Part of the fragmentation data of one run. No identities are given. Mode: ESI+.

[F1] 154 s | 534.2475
112.050	999
136.062	238
132.100	186
216.088	159
233.148	159
152.057	154
367.128	143
116.072	141
286.156	124
113.053	116
232.112	114
307.380	113
102.056	108
101.069	105

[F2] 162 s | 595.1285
152.055	999
136.063	664
216.080	265
112.053	248
507.174	194
64.993	185
127.052	170
198.090	158
208.080	158
385.081	158
329.139	154
153.065	152
425.075	152
214.032	149

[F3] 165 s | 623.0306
623.037	999
540.003	648
152.060	395
112.052	317
136.061	275
541.007	231
413.979	221
475.998	199
95.029	184
276.127	184
173.093	182
359.141	182
394.061	172
458.225	169

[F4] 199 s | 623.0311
623.029	999
540.009	380
558.016	156
395.957	143
415.981	141
541.005	131
152.055	120
213.128	120
525.817	118
409.725	116
405.443	113
423.200	111
436.229	110
289.944	103

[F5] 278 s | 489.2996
489.299	999
470.286	439
413.265	369
301.153	221
119.090	218
369.181	214
486.901	214
149.017	203
227.162	203
434.259	203
164.913	195
234.044	195
423.053	192
227.019	188

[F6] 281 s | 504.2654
504.266	999
486.258	141
138.101	103
137.041	88
341.213	81
502.447	69
273.110	64
324.145	64
382.339	64
102.069	63
368.299	62
215.179	61
304.116	61
239.172	59

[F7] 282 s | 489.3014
489.299	999
413.263	408
470.282	266
471.300	196
362.963	148
338.250	125
343.129	125
237.120	120
115.085	112
431.272	110
319.198	108
133.081	106
472.306	106
486.274	106

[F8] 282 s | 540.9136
352.948	999
354.947	914
381.032	512
379.034	488
540.917	420
380.037	250
210.068	240
353.951	224
153.003	200
382.039	193
538.917	190
355.947	190
200.956	143
202.952	116

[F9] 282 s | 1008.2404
430.294	999
412.280	936
448.300	698
431.293	346
466.316	334
413.293	315
467.318	279
449.304	267
468.315	184
414.287	174
432.294	142
413.362	138
281.171	135
292.839	135

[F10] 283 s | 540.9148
354.946	999
352.946	675
381.032	500
379.034	477
355.949	360
540.912	343
153.002	248
538.915	219
353.950	168
380.033	155
202.955	138
200.952	130
211.079	116
382.042	108

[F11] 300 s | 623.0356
623.032	999
540.005	886
478.003	354
541.010	350
214.221	342
309.975	322
558.020	294
382.282	286
264.275	274
451.152	266
280.192	262
167.183	242
540.085	238
497.024	234

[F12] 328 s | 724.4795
437.197	999
438.199	478
384.875	108
163.058	106
666.489	106
103.058	98
120.081	98
184.069	96
411.813	96
596.961	96
698.145	96
408.195	93
525.185	90
361.262	88

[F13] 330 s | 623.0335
623.034	999
540.003	471
351.953	206
619.889	197
437.192	190
296.939	185
274.285	174
478.009	172
477.973	155
191.141	141
337.097	141
448.146	141
478.708	141
335.222	137

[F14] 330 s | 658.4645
244.263	999
245.267	360
504.778	119
656.239	112
523.168	110
281.102	108
163.032	105
329.984	99
272.297	94
263.248	92
415.196	90
265.086	89
133.081	87
249.104	85

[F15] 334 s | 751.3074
437.195	999
438.191	213
439.201	115
338.092	99
184.072	91
354.874	91
444.228	88
129.049	84
133.084	81
119.088	79
528.953	74
418.214	72
104.108	69
439.144	68

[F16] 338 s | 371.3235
268.263	999
149.058	288
269.270	202
211.197	164
190.974	142
331.889	136
342.084	136
137.127	131
242.172	123
243.951	118
193.012	114
95.086	112
244.029	110
270.259	108

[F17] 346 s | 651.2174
337.105	999
338.108	207
437.198	131
339.106	63
335.152	56
312.250	56
271.198	55
107.083	50
184.973	50
229.042	48
610.350	48
351.248	46
349.230	43
223.142	42

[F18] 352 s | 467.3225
312.290	999
326.301	407
313.294	331
188.078	180
113.123	170
179.081	168
266.283	168
408.257	157
294.969	155
286.317	151
338.242	129
147.077	127
213.050	127
365.167	127

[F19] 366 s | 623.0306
540.005	999
322.273	612
523.195	481
277.169	456
458.311	425
511.063	425
292.931	412
317.145	412
537.805	400
274.097	381
365.123	381
477.985	375
618.367	368
455.982	362

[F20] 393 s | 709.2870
365.137	999
184.074	312
366.141	210
367.140	71
185.076	55
186.077	50

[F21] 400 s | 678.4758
184.073	999
133.085	526
177.112	297
291.230	287
247.202	256
292.230	217
127.145	179
171.135	159
265.166	156
678.483	156
537.497	144
165.090	139
153.132	137
161.126	135

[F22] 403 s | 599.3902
301.138	999
319.221	882
321.238	727
133.085	421
177.113	359
320.229	336
596.384	311
184.067	200
173.134	180
175.103	172
302.142	169
322.253	150
313.361	127
371.246	124

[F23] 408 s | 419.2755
419.276	999
127.036	115
149.024	114
321.233	114
209.123	99
155.067	88
172.073	83
141.129	78
171.065	77
316.717	75
189.171	71
374.319	71
129.090	70
319.235	70

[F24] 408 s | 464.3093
464.304	999
393.375	207
337.158	194
165.099	177
188.065	177
214.116	177
231.951	175
166.092	158
114.036	156
177.118	156
394.401	156
338.144	153
377.195	153
127.038	148

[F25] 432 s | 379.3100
379.310	999
112.113	106
250.194	104
133.084	91
288.231	90
177.102	88
194.129	85
341.236	85
343.200	85
278.206	83
227.145	80
251.050	80
149.031	77
264.271	77

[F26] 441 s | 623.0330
623.041	999
184.075	938
291.959	846
415.984	825
347.248	795
330.255	764
621.374	754
186.072	703
322.263	703
517.221	673
171.115	642
127.112	632
238.168	632
325.269	632

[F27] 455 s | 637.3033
581.239	999
184.074	320
393.095	280
637.300	245
327.360	228
394.089	210
255.123	190
582.233	180
301.145	175
495.386	170
61.006	168
527.199	168
317.152	165
525.179	165

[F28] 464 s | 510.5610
510.559	999
508.582	519
282.319	255
168.114	176
277.228	155
241.121	144
369.332	132
184.068	125
405.310	123
286.310	121
226.162	117
311.200	117
342.308	117
414.296	115

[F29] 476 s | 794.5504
184.073	999
495.401	114
563.352	107
617.507	104
70.923	101
592.368	100
185.075	91
186.075	86
790.638	86
635.524	83
242.089	78
277.209	77
217.122	74
658.438	74

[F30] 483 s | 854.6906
184.073	999
854.691	247
247.087	122
161.043	112
204.086	112
794.607	110
126.056	107
579.528	107
797.591	105
528.303	103
852.653	103
397.394	99
578.574	99
772.552	99

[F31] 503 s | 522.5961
522.590	999
258.279	200
424.369	154
480.259	150
86.104	148
362.270	146
425.411	142
162.996	137
505.568	135
251.144	133
184.079	130
70.985	120
133.085	120
166.117	120

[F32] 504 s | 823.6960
184.073	999
423.344	766
264.267	247
424.344	177
185.076	162
464.355	99
821.504	96
465.382	92
337.216	88
465.329	83
628.601	77
339.296	76
646.625	74
186.074	73

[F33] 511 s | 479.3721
254.285	999
419.346	881
226.251	543
258.278	460
477.358	441
464.523	401
254.136	328
439.321	318
124.083	309
240.274	289
357.320	284
155.016	279
417.299	274
321.236	264

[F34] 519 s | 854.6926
184.074	999
854.694	176
794.590	135
577.527	117
227.202	81
482.536	76
261.227	74
275.122	66
155.007	64
253.133	62
593.479	62
674.612	62
713.475	62
851.632	62

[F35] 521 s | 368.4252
368.424	999
339.124	107
357.169	96
324.358	81
123.037	80
109.099	79
165.125	77
186.075	77
134.097	74
191.064	72
107.088	70
265.109	69
147.118	67
301.204	66

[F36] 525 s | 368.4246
368.424	999
366.320	119
264.272	85
102.057	68
213.117	67
252.134	60
324.320	60
354.287	60
184.072	55
125.001	54
148.113	54
185.089	54
133.098	53
265.257	52

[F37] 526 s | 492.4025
492.399	999
254.248	228
220.209	159
248.204	145
314.005	139
489.853	136
184.077	134
167.105	125
370.267	125
402.335	125
406.384	123
255.253	121
421.130	118
476.448	118

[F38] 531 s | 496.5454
496.548	999
254.279	168
494.562	167
268.307	101
282.312	92
174.063	85
492.567	83
334.342	82
478.532	82
478.568	82
237.221	80
161.129	79
272.260	79
241.273	78

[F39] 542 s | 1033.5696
413.266	999
643.290	845
414.268	463
410.470	448
621.306	195
644.296	194
412.381	185
301.139	181
411.470	167
415.262	161
411.378	149
622.312	133
184.069	106
370.325	95

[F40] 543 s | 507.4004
282.318	999
492.554	682
286.307	574
258.276	450
447.380	407
411.208	352
254.286	347
254.243	283
95.080	279
253.146	274
281.152	266
184.073	262
183.064	253
388.322	253

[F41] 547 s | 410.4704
410.473	999
184.072	118
264.263	117
132.100	116
92.055	77
151.072	76
170.159	75
137.136	74
159.124	74
183.098	73
242.271	67
210.181	64
125.134	62
408.361	62

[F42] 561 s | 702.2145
184.073	999
371.102	956
173.131	501
372.102	444
223.064	418
429.091	325
339.292	321
355.071	315
337.275	220
255.215	214
522.604	206
357.081	204
173.152	200
373.099	198

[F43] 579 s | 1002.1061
522.599	999
523.606	572
524.606	149
525.601	61
522.682	49
482.525	45
249.133	42
615.535	42
659.755	42
522.761	41
753.580	41
324.126	40

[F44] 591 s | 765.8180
480.514	999
184.073	668
481.516	386
763.548	165
522.597	142
628.544	137
186.077	129
438.511	125
288.196	120
627.541	120
185.076	108
605.550	96
57.945	87
286.187	85

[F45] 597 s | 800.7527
184.074	999
522.599	651
523.596	231
603.594	126
590.593	125
524.602	118
321.204	115
523.779	108
126.833	107
319.234	107
321.240	106
797.690	104
286.318	103
798.648	102

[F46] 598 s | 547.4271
489.394	999
544.331	988
545.577	899
487.416	866
545.434	855
499.414	821
152.081	810
431.378	766
179.103	722
443.442	722
150.053	711
238.254	699
512.485	699
268.317	655

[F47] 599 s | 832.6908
184.073	999
670.633	189
438.501	178
522.596	165
523.595	103
652.636	98
830.556	74
185.077	71
483.531	64
482.529	61
152.119	57
830.732	51
419.271	49
464.379	49

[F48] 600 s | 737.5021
184.073	999
480.513	698
522.595	328
482.530	198
695.472	183
735.548	175
260.167	170
597.499	141
164.009	139
287.318	132
734.567	132
438.510	131
523.616	126
184.112	124

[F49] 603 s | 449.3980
187.037	999
273.137	633
447.297	633
209.086	599
373.980	541
210.165	533
212.236	533
237.258	516
111.113	500
355.153	491
405.180	491
124.085	458
143.080	458
219.102	458

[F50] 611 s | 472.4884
472.489	999
470.442	338
244.267	278
469.334	258
454.453	148
158.088	140
380.411	134
373.388	124
119.090	120
191.062	118
167.152	116
224.123	116
286.326	114
124.118	112

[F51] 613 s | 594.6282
264.268	999
592.464	405
252.266	376
133.084	263
150.094	225
335.336	225
311.290	219
536.578	211
310.306	205
265.272	194
532.464	192
97.102	180
282.281	163
531.436	159

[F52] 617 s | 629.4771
629.480	999
265.282	202
264.272	198
319.260	169
293.218	147
627.430	145
94.077	142
583.629	140
627.738	134
123.121	131
309.228	131
366.334	124
326.220	120
189.111	118

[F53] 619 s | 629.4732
629.472	999
282.280	190
627.563	169
591.475	164
268.303	162
335.281	150
564.570	138
225.124	131
327.242	131
262.256	121
135.103	118
593.565	118
254.276	116
377.374	113

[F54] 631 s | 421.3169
421.320	999
392.833	161
124.084	155
211.076	155
126.098	151
266.196	149
255.121	138
183.095	136
392.939	123
162.053	121
98.074	118
205.082	118
224.092	116
348.168	112

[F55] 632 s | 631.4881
631.489	999
629.492	413
313.264	257
573.448	237
335.249	231
339.298	225
628.580	225
629.584	219
97.102	211
480.468	211
369.359	205
124.094	202
189.109	202
576.494	196

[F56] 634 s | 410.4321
410.435	999
186.180	160
161.100	150
408.322	150
338.335	149
111.004	145
142.067	123
214.214	115
377.340	111
391.247	111
156.139	110
202.214	110
138.138	106
238.222	106

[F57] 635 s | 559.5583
559.558	999
264.265	366
312.295	349
557.560	331
556.553	313
501.401	281
183.206	258
270.279	240
112.867	237
234.120	234
265.272	214
538.504	211
118.090	199
503.454	185

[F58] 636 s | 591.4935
591.492	999
531.473	648
589.474	414
310.310	307
589.557	288
529.441	230
264.272	207
532.475	186
308.281	165
531.418	160
309.326	156
327.334	147
112.092	144
139.073	130

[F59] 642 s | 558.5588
558.553	999
555.548	806
312.295	651
556.552	414
313.301	333
499.450	280
271.280	270
556.586	231
270.274	224
311.285	208
185.068	193
301.158	183
513.464	173
272.282	170

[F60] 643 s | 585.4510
585.449	999
132.103	171
139.144	167
123.115	154
311.293	148
298.312	147
153.169	109
213.106	101
217.159	98
528.832	97
104.943	95
431.457	95
112.120	94
582.572	93

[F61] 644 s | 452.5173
452.523	999
244.264	162
137.100	130
222.220	130
187.038	128
186.190	120
254.261	120
228.246	116
165.085	114
270.235	114
450.415	114
310.274	112
450.286	110
201.212	108

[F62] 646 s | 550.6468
550.644	999
270.294	763
492.574	660
282.329	456
493.578	409
254.294	344
464.523	267
240.273	251
268.309	248
226.253	235
264.279	235
548.528	228
548.583	228
311.303	225

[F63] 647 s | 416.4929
416.493	999
339.678	103
191.030	90
414.373	86
129.127	82
223.185	80
318.267	79
372.301	79
293.184	77
312.190	73
185.003	72
109.118	70
369.327	70
159.141	67

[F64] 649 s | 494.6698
494.670	999
492.689	93
491.413	57
99.012	53
293.272	53
109.137	49
465.661	47
481.046	47
97.126	47
387.362	43
436.335	43
492.780	43
95.118	40
114.022	40

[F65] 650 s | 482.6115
258.323	999
256.309	860
284.339	574
268.308	361
353.218	361
386.744	351
98.111	346
227.234	336
413.502	336
424.263	311
280.210	307
347.322	307
265.067	292
364.394	292

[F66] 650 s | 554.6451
554.643	999
270.324	721
311.348	568
298.361	249
552.704	240
271.328	197
283.308	159
284.308	117
282.331	110
551.700	108
205.053	97
312.356	82
235.291	77
333.375	76

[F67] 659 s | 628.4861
560.499	999
561.500	503
626.582	159
151.142	134
162.134	121
283.201	114
117.087	113
123.041	113
204.133	113
360.799	113
519.354	108
560.555	108
157.162	106
211.200	100

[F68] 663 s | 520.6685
56.998	999
475.961	971
135.158	943
263.147	929
293.930	900
497.118	900
517.672	886
506.761	844
247.923	830
70.024	774
149.182	760
107.120	746
264.310	746
111.149	689

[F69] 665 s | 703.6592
184.129	999
701.618	508
686.642	342
685.646	292
607.561	210
701.772	202
339.390	136
123.155	134
687.646	117
185.138	111
280.351	111
336.418	111
663.631	107
279.343	103

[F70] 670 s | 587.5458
306.279	999
308.292	884
307.309	590
307.286	490
323.307	466
309.299	361
587.545	349
325.321	299
324.309	289
305.296	282
310.301	220
326.316	220
136.086	203
301.139	182

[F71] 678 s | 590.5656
306.281	999
308.291	560
325.321	495
531.477	436
124.088	396
309.298	388
323.307	315
588.516	288
326.323	250
307.308	245
132.123	229
120.044	191
309.349	178
281.302	175

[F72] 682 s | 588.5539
306.277	999
325.319	617
323.310	614
308.291	531
309.307	419
307.304	334
324.307	227
326.323	225
307.336	215
305.289	210
115.079	176
531.477	155
585.442	142
585.574	142

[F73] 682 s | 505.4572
256.261	999
254.280	570
240.264	357
268.302	325
97.104	260
503.433	249
284.294	238
392.480	238
503.347	238
112.056	227
149.085	227
282.310	224
94.973	216
321.171	213

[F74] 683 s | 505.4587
256.265	999
284.293	715
240.269	703
268.297	558
490.526	529
502.489	523
413.302	441
124.090	418
286.312	412
503.419	407
154.154	401
228.227	378
112.115	372
127.148	366

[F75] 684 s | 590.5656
308.296	999
309.294	672
588.538	525
306.278	424
531.470	348
323.381	344
587.633	315
572.605	277
265.196	273
279.275	273
494.542	265
324.357	260
281.288	252
124.087	244

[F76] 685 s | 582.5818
582.586	999
298.312	667
311.297	500
299.315	212
580.483	203
311.336	172
312.300	172
372.343	142
579.363	134
282.283	130
300.319	123
520.574	122
580.581	118
389.380	115

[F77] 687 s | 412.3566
412.357	999
158.153	120
410.440	113
147.126	90
226.262	89
262.887	83
179.134	82
256.264	80
198.102	79
247.060	79
367.408	79
125.123	76
109.100	73
270.280	73

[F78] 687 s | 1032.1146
510.562	999
511.567	366
538.587	178
512.563	120
539.590	77
522.590	72
522.561	70
540.602	65
509.552	64
513.569	62
540.533	54
482.534	49
470.513	48
575.543	48

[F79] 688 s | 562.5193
562.518	999
523.564	262
522.556	241
149.024	180
506.563	177
284.294	170
560.582	144
541.890	140
264.264	139
61.962	131
151.168	131
280.097	117
126.129	115
218.065	113

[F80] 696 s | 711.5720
711.568	999
641.513	507
642.512	326
510.546	177
203.175	152
645.547	152
97.063	148
132.985	148
152.151	148
165.110	141
95.086	136
164.005	136
645.649	136
709.613	136

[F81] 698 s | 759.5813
184.074	999
759.590	677
757.629	235
757.676	225
699.583	209
757.454	209
641.516	192
184.109	187
413.271	182
674.840	175
131.088	162
185.111	158
185.139	158
756.570	158

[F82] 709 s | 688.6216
688.628	999
686.627	249
166.099	220
686.802	198
309.278	193
563.106	187
99.041	182
110.068	179
197.151	169
153.116	166
322.258	166
492.548	166
629.537	163
551.552	161

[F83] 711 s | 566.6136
311.293	999
282.314	427
284.313	319
564.595	268
566.611	243
284.289	233
283.317	192
267.261	159
268.299	124
242.286	105
264.265	105
296.291	102
283.254	101
510.558	98

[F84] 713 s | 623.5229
623.524	999
510.563	280
621.496	231
109.099	192
264.270	158
620.624	158
211.207	149
133.086	147
620.526	147
621.750	131
117.088	129
282.331	125
115.086	123
299.311	123

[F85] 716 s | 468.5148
468.516	999
466.534	459
240.271	302
450.506	144
254.284	105
451.514	105
255.286	101
268.300	97
216.246	95
230.250	93
241.267	89
252.265	84
195.137	82
245.261	78

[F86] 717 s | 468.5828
258.321	999
241.301	885
240.300	674
168.134	492
466.736	492
179.006	469
91.070	462
123.102	454
117.111	447
190.200	424
244.293	424
133.149	416
245.299	416
104.121	409

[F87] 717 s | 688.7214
688.724	999
237.146	136
686.841	115
180.139	111
181.124	109
150.121	108
686.703	105
549.562	98
351.385	94
193.217	88
588.596	88
367.237	87
264.299	85
150.077	84

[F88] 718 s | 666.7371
264.307	999
282.321	498
265.311	296
252.304	260
297.322	250
618.703	168
311.339	167
283.312	154
253.319	149
181.223	134
247.280	127
630.709	124
663.695	120
384.440	117

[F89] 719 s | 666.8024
264.331	999
282.346	281
494.684	195
311.370	150
631.770	118
283.341	97
510.712	94
630.751	91
630.763	87
494.718	80
646.789	80
111.145	78
648.765	77
107.116	76

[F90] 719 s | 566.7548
311.370	999
566.753	146
283.333	123
564.780	98
256.323	94
564.744	71
149.063	70
270.277	60
281.076	58
195.156	58
312.379	56
331.239	56
309.385	53
124.119	50

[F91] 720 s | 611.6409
611.637	999
392.205	149
150.126	107
177.137	104
161.161	103
256.200	101
219.199	100
327.391	96
118.105	95
121.007	95
165.150	93
270.307	93
470.072	93
193.149	92

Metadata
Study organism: Pseudomonas aeruginosa group
MS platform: maXis
Study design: Sputum samples from people with cystic fibrosis, healthy controls and a control group were grown in artificial media mimicking the CF lung at different pH values. The design tests how medium pH affects the metabolome of the resulting cultures. Raw sputum samples are also included.
Sample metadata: health: cystic fibrosis; material: sputum culture in artificial CF medium; setting: pH 7.5
Data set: WinCF pH Experiments
MassIVE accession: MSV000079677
